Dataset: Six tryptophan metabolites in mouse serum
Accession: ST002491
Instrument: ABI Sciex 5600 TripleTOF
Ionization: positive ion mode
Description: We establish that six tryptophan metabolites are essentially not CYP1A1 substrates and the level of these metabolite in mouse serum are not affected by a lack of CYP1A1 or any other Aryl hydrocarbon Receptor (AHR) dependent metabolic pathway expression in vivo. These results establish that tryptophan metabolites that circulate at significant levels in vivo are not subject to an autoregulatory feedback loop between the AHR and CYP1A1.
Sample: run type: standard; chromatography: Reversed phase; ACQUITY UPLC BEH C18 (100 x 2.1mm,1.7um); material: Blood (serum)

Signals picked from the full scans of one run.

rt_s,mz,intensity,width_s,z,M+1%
12,203.9198,9.7e1,36,-,-
19,193.0845,5.6e1,26,-,-
19,164.9690,4.3e1,19,-,-
22,246.8621,6.7e1,24,-,-
22,207.1005,6.6e1,26,-,-
22,255.8342,6.1e1,26,-,-
22,185.9280,5.1e1,14,-,-
24,276.8914,1.3e2,17,-,-
24,459.2581,1.1e2,59,-,-
24,447.2955,1.1e2,19,-,-
24,241.8850,9.3e1,38,-,-
24,312.8300,6.8e1,21,-,-
24,211.0579,5.1e1,29,-,-
26,356.0701,2.2e2,14,-,-
26,395.2641,1.5e2,29,-,-
26,393.2928,1.2e2,29,-,-
26,273.8922,1.2e2,21,-,-
26,265.8599,9.9e1,21,-,-
26,171.0631,9.5e1,48,-,-
26,221.1543,9.1e1,45,-,-
26,141.0886,8.7e1,26,-,-
26,185.1145,7.8e1,26,-,-
26,305.1544,6.7e1,21,-,-
26,75.0257,6.3e1,38,-,-
26,288.9216,6.1e1,24,-,-
29,61.0283,6.5e1,26,-,-
29,164.9183,5.8e1,10,-,-
29,172.9757,5.3e1,24,-,-
29,169.1208,5.0e1,33,-,-
31,177.0546,5.6e1,24,-,-
33,196.9168,8.5e1,33,-,-
33,153.0909,3.9e1,21,-,-
36,191.9395,1.4e2,38,-,-
36,446.1210,1.1e2,26,-,-
36,90.9474,8.4e1,45,-,-
36,107.9498,8.3e1,55,-,-
36,307.0831,8.0e1,29,-,-
36,214.1128,8.0e1,14,-,-
36,171.0991,7.6e1,43,-,-
36,255.8306,7.3e1,21,-,-
